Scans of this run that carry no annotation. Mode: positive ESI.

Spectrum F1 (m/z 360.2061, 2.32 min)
229.156 / 100
183.147 / 26
104.053 / 14
70.065 / 12
230.159 / 11
231.155 / 8
247.111 / 7
181.094 / 6
312.189 / 6
217.127 / 6

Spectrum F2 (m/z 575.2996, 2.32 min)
217.134 / 100
428.217 / 98
245.131 / 73
331.160 / 59
120.080 / 37
226.122 / 32
216.098 / 24
429.222 / 22
234.108 / 21
323.173 / 20

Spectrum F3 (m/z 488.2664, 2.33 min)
244.130 / 100
341.185 / 91
245.118 / 63
217.137 / 52
147.073 / 20
70.064 / 19
342.181 / 17
314.177 / 17
195.110 / 16
98.061 / 13

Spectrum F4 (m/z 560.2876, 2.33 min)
245.114 / 100
169.096 / 22
246.116 / 15
141.101 / 12
70.063 / 8
217.131 / 7
316.163 / 7
392.179 / 7
489.248 / 5
120.082 / 5

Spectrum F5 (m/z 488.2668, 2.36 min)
341.181 / 100
244.128 / 67
217.131 / 65
245.126 / 37
120.079 / 30
211.143 / 12
70.065 / 11
342.191 / 10
261.118 / 9
246.123 / 9

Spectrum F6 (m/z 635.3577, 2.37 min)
314.172 / 100
217.123 / 43
315.175 / 16
427.253 / 16
341.179 / 15
211.147 / 11
268.162 / 10
244.129 / 9
245.118 / 9
419.234 / 9

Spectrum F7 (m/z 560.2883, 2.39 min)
245.114 / 100
169.096 / 33
141.103 / 14
246.117 / 9
298.156 / 5
217.126 / 4
392.180 / 4
316.167 / 4
247.120 / 2
170.098 / 2

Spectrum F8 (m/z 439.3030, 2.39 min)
229.154 / 100
326.204 / 58
211.146 / 54
183.150 / 50
230.161 / 23
213.123 / 22
116.066 / 16
212.152 / 16
70.063 / 14
308.229 / 14

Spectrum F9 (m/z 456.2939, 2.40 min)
357.214 / 100
226.122 / 78
242.157 / 44
243.138 / 38
169.135 / 34
260.155 / 31
340.188 / 27
263.146 / 26
358.217 / 25
227.117 / 21

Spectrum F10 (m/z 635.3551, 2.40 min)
314.171 / 100
217.123 / 24
341.180 / 24
315.177 / 18
419.234 / 14
195.107 / 9
244.126 / 9
363.676 / 8
163.094 / 7
212.142 / 7

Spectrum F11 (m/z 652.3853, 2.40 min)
314.173 / 100
217.118 / 22
322.177 / 21
244.134 / 18
634.358 / 17
341.215 / 16
358.166 / 13
129.070 / 11
209.090 / 11
207.085 / 11

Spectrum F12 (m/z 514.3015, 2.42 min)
229.154 / 100
187.072 / 17
159.079 / 11
155.079 / 9
72.081 / 8
243.129 / 8
245.128 / 7
246.140 / 6
169.132 / 6
455.413 / 6

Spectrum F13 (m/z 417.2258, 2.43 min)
155.079 / 100
127.088 / 36
159.065 / 27
120.080 / 23
263.144 / 17
216.121 / 17
70.068 / 13
104.051 / 12
116.076 / 10
239.140 / 10

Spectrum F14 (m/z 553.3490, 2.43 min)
229.155 / 100
212.104 / 40
325.187 / 30
309.149 / 23
440.248 / 21
326.186 / 14
184.110 / 13
343.195 / 13
230.157 / 13
441.255 / 10

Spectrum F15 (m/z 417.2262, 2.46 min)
155.082 / 100
127.088 / 37
120.082 / 29
116.070 / 26
216.125 / 22
70.066 / 18
217.122 / 17
202.106 / 11
115.039 / 9
242.136 / 9

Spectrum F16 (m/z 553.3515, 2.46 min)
229.153 / 100
212.102 / 53
211.141 / 40
325.182 / 21
343.197 / 19
184.110 / 17
309.144 / 17
267.138 / 17
440.253 / 16
183.148 / 15

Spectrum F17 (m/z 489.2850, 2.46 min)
183.149 / 100
233.128 / 97
211.144 / 75
261.125 / 61
136.078 / 43
279.135 / 27
86.093 / 20
116.074 / 18
234.136 / 18
263.140 / 17

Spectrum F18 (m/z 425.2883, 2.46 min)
211.143 / 100
169.134 / 50
183.148 / 45
197.129 / 33
86.093 / 14
215.145 / 13
170.138 / 12
116.071 / 9
72.082 / 8
110.071 / 8

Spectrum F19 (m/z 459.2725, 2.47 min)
263.139 / 100
360.191 / 64
169.134 / 34
197.130 / 24
361.198 / 19
217.128 / 13
229.147 / 13
237.120 / 12
247.117 / 11
329.093 / 10

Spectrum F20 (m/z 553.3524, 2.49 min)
229.154 / 100
212.102 / 30
325.187 / 25
211.143 / 22
440.249 / 18
309.145 / 15
343.195 / 12
326.176 / 10
183.149 / 10
230.156 / 8

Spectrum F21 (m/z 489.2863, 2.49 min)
233.130 / 100
183.148 / 73
261.127 / 62
136.076 / 62
211.144 / 58
279.130 / 53
263.133 / 29
116.069 / 18
245.127 / 18
234.129 / 18

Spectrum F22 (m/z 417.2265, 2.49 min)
155.082 / 100
127.086 / 97
116.069 / 13
217.142 / 13
263.138 / 12
274.154 / 10
202.114 / 10
216.119 / 9
156.091 / 9
120.076 / 8

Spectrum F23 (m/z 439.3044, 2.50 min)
229.155 / 100
326.204 / 84
211.142 / 55
183.150 / 54
327.211 / 16
98.059 / 15
126.052 / 11
230.161 / 9
86.096 / 9
116.070 / 9

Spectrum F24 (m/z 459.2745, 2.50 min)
263.136 / 100
360.188 / 40
169.133 / 21
197.127 / 20
264.137 / 12
195.118 / 10
361.196 / 9
70.063 / 9
166.086 / 6
72.080 / 5

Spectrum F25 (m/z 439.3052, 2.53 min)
326.207 / 100
229.155 / 84
183.149 / 51
211.144 / 40
86.097 / 10
327.209 / 9
230.156 / 9
98.061 / 8
212.148 / 6
195.112 / 5

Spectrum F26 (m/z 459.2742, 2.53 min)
360.188 / 100
263.138 / 97
169.132 / 42
264.140 / 19
361.192 / 19
197.127 / 18
98.061 / 11
170.137 / 10
348.179 / 7
167.111 / 6

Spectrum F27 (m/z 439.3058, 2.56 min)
229.156 / 100
326.207 / 68
183.150 / 34
211.145 / 29
327.209 / 13
86.098 / 9
98.059 / 9
230.157 / 7
184.152 / 6
212.147 / 4

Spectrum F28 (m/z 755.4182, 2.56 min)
229.154 / 100
212.103 / 86
440.248 / 69
441.250 / 13
230.156 / 12
316.152 / 11
527.243 / 11
203.067 / 9
167.082 / 9
213.101 / 8

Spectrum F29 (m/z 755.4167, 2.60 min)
229.155 / 100
212.103 / 68
440.250 / 63
86.097 / 14
230.159 / 12
343.194 / 11
441.253 / 7
213.104 / 7
316.153 / 7
309.150 / 6

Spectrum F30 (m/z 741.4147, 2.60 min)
230.113 / 100
337.222 / 73
512.285 / 56
183.145 / 36
302.151 / 35
365.218 / 35
155.083 / 34
217.133 / 29
484.287 / 29
399.206 / 21

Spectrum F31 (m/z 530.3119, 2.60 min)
229.156 / 100
155.082 / 37
286.172 / 29
127.087 / 24
383.218 / 23
302.146 / 20
70.068 / 16
217.132 / 14
245.126 / 13
230.155 / 11

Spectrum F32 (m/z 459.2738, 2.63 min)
263.139 / 100
360.193 / 71
169.135 / 34
197.127 / 23
361.192 / 15
264.143 / 14
70.065 / 10
362.195 / 8
195.119 / 6
265.143 / 5

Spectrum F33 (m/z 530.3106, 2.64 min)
229.154 / 100
155.081 / 31
383.228 / 19
230.160 / 19
217.136 / 18
286.171 / 17
127.084 / 17
183.147 / 9
302.149 / 9
273.164 / 8

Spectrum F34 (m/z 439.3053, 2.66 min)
211.145 / 100
183.150 / 86
229.156 / 26
326.207 / 18
86.097 / 13
184.151 / 12
116.070 / 11
212.149 / 8
324.227 / 6
70.065 / 6

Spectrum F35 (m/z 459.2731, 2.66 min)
263.138 / 100
360.192 / 86
197.129 / 28
169.133 / 28
264.145 / 28
361.194 / 21
364.219 / 20
98.061 / 18
70.065 / 16
126.054 / 10

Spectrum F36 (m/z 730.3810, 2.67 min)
244.165 / 100
217.134 / 21
488.283 / 18
340.131 / 17
147.113 / 14
226.153 / 12
245.155 / 11
489.294 / 6
167.082 / 6
391.234 / 5

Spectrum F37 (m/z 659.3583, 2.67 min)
344.184 / 100
169.100 / 42
227.106 / 40
491.241 / 31
199.103 / 25
120.079 / 20
298.155 / 20
217.134 / 19
141.100 / 15
245.125 / 15

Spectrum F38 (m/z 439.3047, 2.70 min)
211.144 / 100
183.149 / 95
229.154 / 21
116.071 / 18
326.207 / 13
86.097 / 12
70.065 / 9
184.151 / 8
212.145 / 8
324.228 / 4

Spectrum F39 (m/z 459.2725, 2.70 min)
263.136 / 100
360.190 / 84
197.129 / 43
169.137 / 27
361.189 / 19
264.136 / 17
217.133 / 12
70.062 / 10
195.119 / 10
361.660 / 9

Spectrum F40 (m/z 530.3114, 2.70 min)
229.156 / 100
155.079 / 44
383.227 / 27
286.176 / 24
245.132 / 14
127.087 / 13
217.131 / 10
230.160 / 10
284.135 / 8
376.217 / 8

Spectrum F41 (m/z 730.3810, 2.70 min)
244.165 / 100
340.129 / 30
217.129 / 18
147.111 / 15
245.166 / 14
130.086 / 10
167.082 / 10
243.079 / 9
226.157 / 9
488.283 / 8

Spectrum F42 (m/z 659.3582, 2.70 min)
344.182 / 100
227.103 / 30
169.095 / 17
199.108 / 16
229.120 / 12
141.104 / 12
491.246 / 11
345.180 / 10
316.166 / 7
245.124 / 7

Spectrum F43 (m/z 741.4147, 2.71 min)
230.113 / 100
512.284 / 51
365.216 / 48
155.082 / 45
484.289 / 45
337.224 / 42
245.129 / 37
183.151 / 28
485.279 / 27
513.292 / 26

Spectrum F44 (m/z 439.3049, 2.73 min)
211.143 / 100
183.149 / 86
326.206 / 20
229.157 / 19
212.146 / 14
86.098 / 11
116.071 / 8
184.158 / 5
70.064 / 4
194.117 / 4

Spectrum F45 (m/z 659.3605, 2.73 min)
344.181 / 100
227.102 / 35
169.096 / 23
345.185 / 16
199.108 / 14
491.247 / 13
316.163 / 11
229.119 / 10
120.080 / 9
247.127 / 9

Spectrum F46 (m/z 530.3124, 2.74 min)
229.154 / 100
155.080 / 37
286.176 / 24
230.155 / 23
217.137 / 19
127.085 / 15
245.129 / 12
383.223 / 10
302.150 / 8
399.198 / 7

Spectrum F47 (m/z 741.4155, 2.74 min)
230.116 / 100
484.295 / 89
512.284 / 67
337.227 / 62
365.216 / 50
155.079 / 41
240.169 / 33
513.291 / 32
252.129 / 28
217.133 / 22

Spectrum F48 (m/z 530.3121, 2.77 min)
229.153 / 100
155.081 / 18
286.177 / 14
127.083 / 13
217.134 / 12
70.063 / 10
383.228 / 9
230.158 / 8
302.144 / 6
183.146 / 6

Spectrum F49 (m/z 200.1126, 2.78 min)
184.076 / 100
159.067 / 75
168.072 / 32
185.079 / 24
144.043 / 17
120.051 / 16
172.062 / 16
129.077 / 13
198.086 / 12

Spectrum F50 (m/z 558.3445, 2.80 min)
263.140 / 100
360.192 / 74
361.197 / 13
264.139 / 8
195.110 / 7
70.065 / 6
167.115 / 5
146.062 / 5
238.106 / 5
335.659 / 4

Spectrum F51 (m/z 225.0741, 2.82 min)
179.061 / 100
207.053 / 37
180.062 / 33
208.062 / 13
196.081 / 9
170.061 / 9
129.056 / 8
197.069 / 7
131.040 / 6
153.047 / 6

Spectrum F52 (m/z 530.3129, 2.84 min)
229.155 / 100
155.080 / 30
127.088 / 24
230.159 / 11
120.081 / 11
286.175 / 8
217.132 / 7
383.231 / 6
245.127 / 5
302.154 / 5

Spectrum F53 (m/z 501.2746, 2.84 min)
230.112 / 100
155.080 / 47
184.075 / 35
229.097 / 34
183.149 / 34
337.230 / 31
329.188 / 29
213.087 / 27
252.131 / 24
261.125 / 22

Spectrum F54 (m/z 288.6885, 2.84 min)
110.073 / 100
178.134 / 60
223.152 / 53
251.149 / 27
116.071 / 25
206.129 / 13
117.067 / 10
234.120 / 9
111.065 / 9
191.045 / 9

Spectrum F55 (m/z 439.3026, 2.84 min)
229.154 / 100
326.208 / 59
183.148 / 33
226.156 / 27
211.143 / 21
98.061 / 16
327.212 / 15
212.152 / 14
70.063 / 13
373.219 / 11

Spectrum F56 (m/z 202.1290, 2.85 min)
159.067 / 100
160.073 / 27
172.079 / 8
143.026 / 8
158.070 / 7
186.068 / 7
100.027 / 6
130.067 / 6
118.062 / 6
120.051 / 6

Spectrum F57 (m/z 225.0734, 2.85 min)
179.059 / 100
207.057 / 42
197.072 / 18
180.059 / 17
170.053 / 8
208.055 / 7
171.060 / 7
152.046 / 5
149.028 / 5
178.024 / 4

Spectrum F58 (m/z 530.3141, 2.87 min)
229.156 / 100
155.082 / 31
127.087 / 25
230.157 / 11
284.140 / 6
120.081 / 6
217.129 / 6
156.083 / 4
302.148 / 3
70.065 / 3

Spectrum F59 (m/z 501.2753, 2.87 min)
230.112 / 100
213.085 / 38
261.123 / 35
233.127 / 30
183.149 / 28
337.222 / 28
120.081 / 22
302.160 / 19
136.074 / 19
70.064 / 18

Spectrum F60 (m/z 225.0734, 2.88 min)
179.059 / 100
207.058 / 41
180.062 / 18
152.051 / 17
179.208 / 11
153.050 / 9
192.997 / 8
181.077 / 7
129.041 / 6
125.040 / 6

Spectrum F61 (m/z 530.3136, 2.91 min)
229.156 / 100
155.082 / 29
127.087 / 26
230.159 / 11
284.137 / 9
302.152 / 6
120.080 / 5
183.149 / 4
274.156 / 3
217.132 / 3

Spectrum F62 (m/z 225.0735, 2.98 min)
179.060 / 100
207.053 / 34
180.065 / 22
181.071 / 16
208.054 / 13
152.046 / 8
153.042 / 6
197.063 / 6
178.049 / 5
130.042 / 4

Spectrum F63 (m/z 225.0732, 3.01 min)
179.060 / 100
207.056 / 44
180.063 / 17
152.048 / 14
197.069 / 6
171.068 / 5
208.055 / 3
209.053 / 3
198.072 / 3
129.048 / 3

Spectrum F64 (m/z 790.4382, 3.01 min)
383.228 / 100
229.154 / 91
261.124 / 41
286.175 / 32
233.130 / 31
384.235 / 31
287.181 / 22
136.076 / 20
155.081 / 19
217.136 / 17

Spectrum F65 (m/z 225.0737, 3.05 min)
179.061 / 100
207.058 / 18
181.073 / 10
180.059 / 10
197.069 / 8
152.047 / 7
171.054 / 5
198.073 / 4
153.041 / 3
97.072 / 3

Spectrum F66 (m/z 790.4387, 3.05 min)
383.229 / 100
229.156 / 58
286.177 / 30
136.078 / 22
261.123 / 17
120.081 / 14
384.241 / 14
155.079 / 14
530.297 / 14
233.131 / 12

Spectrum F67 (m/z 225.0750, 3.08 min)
179.060 / 100
207.056 / 41
180.063 / 16
181.077 / 10
197.074 / 10
208.062 / 9
152.048 / 8
196.090 / 8
129.043 / 5
170.062 / 4

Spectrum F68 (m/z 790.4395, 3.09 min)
383.230 / 100
229.153 / 38
261.131 / 28
530.294 / 25
384.227 / 25
233.131 / 21
505.241 / 16
245.122 / 13
286.174 / 12
531.294 / 11

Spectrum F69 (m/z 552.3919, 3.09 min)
229.154 / 100
211.140 / 49
183.149 / 29
212.144 / 17
230.158 / 15
424.204 / 13
278.222 / 12
306.228 / 12
255.874 / 11
439.277 / 11

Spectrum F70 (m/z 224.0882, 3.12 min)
179.060 / 100
207.057 / 42
197.068 / 12
180.058 / 6
152.046 / 6
153.043 / 6
181.076 / 4
170.056 / 4
198.066 / 4
208.058 / 4

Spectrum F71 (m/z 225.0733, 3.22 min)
179.059 / 100
207.057 / 54
208.058 / 21
180.057 / 12
152.046 / 10
197.069 / 7
181.064 / 7
171.060 / 6
178.037 / 5
130.042 / 5

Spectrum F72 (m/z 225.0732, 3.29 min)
179.060 / 100
207.054 / 37
152.048 / 18
180.057 / 11
197.069 / 9
208.057 / 7
153.044 / 6
198.094 / 4
171.051 / 4
101.955 / 3

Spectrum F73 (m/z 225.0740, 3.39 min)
179.061 / 100
207.056 / 30
180.063 / 16
152.049 / 12
208.057 / 8
197.072 / 6
153.044 / 4
170.060 / 3
171.055 / 3
130.041 / 2

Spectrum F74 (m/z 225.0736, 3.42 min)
179.061 / 100
207.057 / 28
180.061 / 13
170.061 / 8
152.050 / 7
153.047 / 6
208.057 / 4
171.058 / 4
197.074 / 4
181.071 / 3

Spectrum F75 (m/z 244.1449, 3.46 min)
159.067 / 100
172.074 / 31
188.070 / 28
186.050 / 27
213.109 / 24
158.066 / 23
160.074 / 23
184.074 / 22
197.080 / 19
162.055 / 17

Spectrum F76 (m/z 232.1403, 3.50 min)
175.061 / 100
146.059 / 31
147.068 / 16
176.067 / 15
170.086 / 12
160.072 / 10
174.049 / 10
177.064 / 10
230.116 / 9
159.065 / 9

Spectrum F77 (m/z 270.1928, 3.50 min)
159.067 / 100
270.189 / 100
185.083 / 73
184.075 / 28
228.122 / 25
173.075 / 21
172.073 / 20
196.073 / 19
177.053 / 18
175.060 / 16

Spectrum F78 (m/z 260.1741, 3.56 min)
175.062 / 100
159.068 / 97
147.067 / 35
186.089 / 31
162.056 / 29
172.073 / 25
188.070 / 23
176.067 / 20
258.158 / 17
146.058 / 16

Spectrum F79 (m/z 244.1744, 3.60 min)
159.068 / 100
160.066 / 65
172.076 / 45
175.065 / 34
186.084 / 32
100.021 / 22
185.078 / 21
147.073 / 19
146.062 / 18
137.069 / 17

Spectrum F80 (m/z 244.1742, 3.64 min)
159.068 / 100
172.076 / 37
175.062 / 25
173.075 / 23
185.080 / 22
146.061 / 21
186.073 / 19
174.057 / 18
187.057 / 11
188.051 / 11

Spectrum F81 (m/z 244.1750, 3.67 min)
159.069 / 100
172.074 / 61
175.062 / 60
173.081 / 38
184.075 / 28
242.154 / 15
176.072 / 15
160.070 / 14
186.054 / 14
185.081 / 11

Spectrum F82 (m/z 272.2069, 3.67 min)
270.183 / 100
159.063 / 81
184.073 / 70
186.089 / 27
185.088 / 24
172.079 / 15
130.064 / 14
173.084 / 12
200.074 / 10
226.124 / 10

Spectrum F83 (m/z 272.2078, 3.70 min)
270.181 / 100
184.071 / 63
159.069 / 60
186.089 / 34
185.084 / 31
172.072 / 27
198.086 / 12
183.068 / 10
160.073 / 9
175.058 / 8

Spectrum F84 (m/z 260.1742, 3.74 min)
159.067 / 100
175.061 / 79
186.089 / 40
162.055 / 36
172.077 / 23
160.071 / 20
147.064 / 15
176.065 / 13
198.090 / 12
184.077 / 11

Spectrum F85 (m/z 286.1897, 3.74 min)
159.065 / 100
198.093 / 79
270.185 / 73
184.076 / 65
175.065 / 57
186.059 / 51
185.083 / 36
188.068 / 35
212.106 / 32
199.101 / 26

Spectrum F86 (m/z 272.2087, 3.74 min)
270.183 / 100
159.069 / 93
184.077 / 91
185.087 / 52
186.084 / 40
172.083 / 35
173.083 / 26
168.080 / 18
146.054 / 15
200.100 / 15

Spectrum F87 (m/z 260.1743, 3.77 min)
159.069 / 100
175.063 / 66
186.091 / 53
162.055 / 36
172.076 / 30
158.060 / 29
160.070 / 14
188.070 / 12
147.067 / 10
176.069 / 10

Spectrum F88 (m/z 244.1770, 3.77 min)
159.068 / 100
160.068 / 30
175.061 / 30
172.076 / 24
184.074 / 22
186.059 / 20
173.079 / 13
242.156 / 13
147.065 / 12
154.080 / 11

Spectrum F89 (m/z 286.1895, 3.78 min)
159.068 / 100
270.185 / 49
198.096 / 34
175.062 / 34
188.070 / 22
184.073 / 20
185.085 / 19
172.075 / 19
146.062 / 18
156.073 / 17

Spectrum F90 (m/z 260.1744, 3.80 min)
159.068 / 100
186.090 / 53
175.063 / 39
172.076 / 23
162.055 / 22
158.060 / 15
147.068 / 11
160.069 / 10
130.064 / 9
173.080 / 7

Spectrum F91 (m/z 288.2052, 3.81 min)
270.185 / 100
159.068 / 61
286.180 / 33
158.059 / 20
271.187 / 20
184.073 / 19
175.064 / 18
198.090 / 15
199.093 / 15
172.075 / 14

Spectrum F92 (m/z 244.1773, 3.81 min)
159.067 / 100
160.072 / 20
172.073 / 17
173.078 / 17
158.060 / 13
184.076 / 13
188.072 / 9
175.056 / 8
187.092 / 7
168.083 / 6

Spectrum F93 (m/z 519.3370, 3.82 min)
260.165 / 100
258.144 / 12
261.166 / 11
423.705 / 8
221.119 / 6
202.107 / 5
199.029 / 5
223.896 / 5
237.202 / 4
305.181 / 3

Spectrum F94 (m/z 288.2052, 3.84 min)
270.184 / 100
159.068 / 87
184.076 / 54
286.180 / 50
198.091 / 41
172.074 / 38
271.186 / 33
160.071 / 29
175.062 / 26
146.060 / 19

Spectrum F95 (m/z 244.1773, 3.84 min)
159.065 / 100
175.062 / 31
172.073 / 16
184.071 / 15
185.084 / 14
147.068 / 9
160.067 / 9
158.069 / 8
142.068 / 7
146.065 / 7

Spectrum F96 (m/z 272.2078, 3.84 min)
270.185 / 100
159.068 / 74
172.076 / 58
184.076 / 52
185.084 / 28
186.084 / 16
168.078 / 11
198.089 / 11
173.072 / 10
160.070 / 9

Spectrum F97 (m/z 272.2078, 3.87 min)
159.069 / 100
184.075 / 92
270.186 / 82
172.073 / 70
173.083 / 42
185.083 / 41
160.071 / 31
188.072 / 31
168.080 / 25
186.084 / 19

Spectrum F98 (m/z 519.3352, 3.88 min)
260.164 / 100
258.149 / 18
261.167 / 13
262.183 / 8
290.051 / 6
202.107 / 6
273.058 / 6
154.120 / 6
159.065 / 5
244.163 / 5

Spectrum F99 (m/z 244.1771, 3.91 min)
159.068 / 100
172.075 / 41
184.075 / 18
242.151 / 14
173.078 / 13
160.070 / 10
185.079 / 9
130.071 / 5
158.055 / 4
174.087 / 3

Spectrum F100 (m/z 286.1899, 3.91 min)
198.092 / 100
175.063 / 86
184.075 / 86
159.067 / 59
199.095 / 43
186.058 / 36
226.121 / 34
172.070 / 32
284.187 / 25
161.081 / 25

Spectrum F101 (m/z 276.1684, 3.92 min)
175.061 / 100
274.174 / 84
276.165 / 44
202.087 / 25
188.071 / 22
146.062 / 16
147.065 / 16
219.757 / 11
190.085 / 10
187.092 / 10

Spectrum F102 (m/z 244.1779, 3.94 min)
159.067 / 100
172.076 / 34
160.071 / 11
173.083 / 10
130.066 / 9
158.057 / 5
187.060 / 4
186.060 / 3

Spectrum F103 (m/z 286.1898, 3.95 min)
198.092 / 100
159.067 / 78
162.054 / 48
184.076 / 41
158.064 / 30
175.063 / 24
185.085 / 22
176.069 / 21
183.065 / 20
188.072 / 20

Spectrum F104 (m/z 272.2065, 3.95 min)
159.067 / 100
270.185 / 87
184.075 / 56
172.075 / 43
185.081 / 38
175.063 / 17
173.080 / 16
186.089 / 11
198.090 / 11
168.084 / 10

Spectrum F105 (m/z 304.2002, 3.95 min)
286.181 / 100
287.186 / 28
184.073 / 19
162.053 / 18
198.097 / 12
159.069 / 9
175.060 / 9
214.078 / 9
188.072 / 9
176.069 / 8

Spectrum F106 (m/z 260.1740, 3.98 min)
159.068 / 100
175.064 / 66
186.091 / 42
162.056 / 27
172.076 / 26
147.068 / 17
158.060 / 16
160.072 / 16
176.068 / 12
146.061 / 11

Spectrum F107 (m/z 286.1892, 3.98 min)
159.068 / 100
198.091 / 98
175.059 / 63
162.055 / 35
184.076 / 35
172.076 / 29
186.063 / 28
188.070 / 27
176.065 / 26
146.064 / 24

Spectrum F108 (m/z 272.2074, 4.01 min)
159.068 / 100
270.188 / 87
184.077 / 84
185.082 / 41
172.074 / 34
186.090 / 34
160.074 / 13
198.093 / 9
162.054 / 7
173.076 / 6

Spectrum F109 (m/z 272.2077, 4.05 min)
159.068 / 100
270.184 / 85
184.074 / 51
172.076 / 44
185.082 / 32
173.082 / 22
168.081 / 21
160.070 / 18
186.085 / 17
198.085 / 11

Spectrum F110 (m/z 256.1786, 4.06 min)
186.054 / 100
159.067 / 83
175.063 / 81
172.073 / 45
184.076 / 40
147.067 / 29
176.071 / 25
174.054 / 24
188.069 / 18
187.853 / 18

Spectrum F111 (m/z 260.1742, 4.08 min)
175.062 / 100
147.067 / 23
159.067 / 22
188.071 / 21
176.067 / 19
172.076 / 11
146.059 / 8
258.177 / 6
162.055 / 5
186.080 / 5

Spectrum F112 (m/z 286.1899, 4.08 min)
175.061 / 100
159.067 / 80
184.075 / 54
198.089 / 53
162.054 / 38
158.059 / 32
186.064 / 31
172.075 / 29
185.083 / 20
188.073 / 19

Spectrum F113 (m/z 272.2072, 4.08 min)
270.185 / 100
159.066 / 93
184.074 / 76
172.076 / 45
186.090 / 42
185.079 / 37
175.061 / 31
160.069 / 27
183.068 / 16
173.081 / 16

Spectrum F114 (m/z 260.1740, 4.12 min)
175.063 / 100
147.067 / 22
188.071 / 21
146.061 / 19
176.067 / 11
189.077 / 7
186.054 / 6
148.070 / 5
258.174 / 5
162.054 / 5

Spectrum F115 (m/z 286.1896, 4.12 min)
159.067 / 100
172.077 / 66
198.092 / 61
175.063 / 49
184.074 / 33
188.072 / 19
240.135 / 19
146.058 / 15
199.098 / 15
185.078 / 14

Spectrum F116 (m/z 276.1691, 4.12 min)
274.183 / 100
175.063 / 72
159.066 / 51
176.065 / 22
188.072 / 17
186.092 / 15
172.078 / 11
202.086 / 10
130.071 / 8
147.070 / 8

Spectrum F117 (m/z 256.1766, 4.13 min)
186.059 / 100
175.061 / 60
202.088 / 41
147.065 / 36
159.070 / 31
184.067 / 26
146.062 / 26
172.074 / 19
188.071 / 16
130.064 / 14

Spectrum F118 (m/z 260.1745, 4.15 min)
175.065 / 100
188.071 / 23
147.068 / 20
146.061 / 18
176.067 / 18
189.077 / 7
148.071 / 2
174.054 / 2

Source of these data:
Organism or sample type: Pseudomonas aeruginosa
Mass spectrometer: microTOF LC
Sample: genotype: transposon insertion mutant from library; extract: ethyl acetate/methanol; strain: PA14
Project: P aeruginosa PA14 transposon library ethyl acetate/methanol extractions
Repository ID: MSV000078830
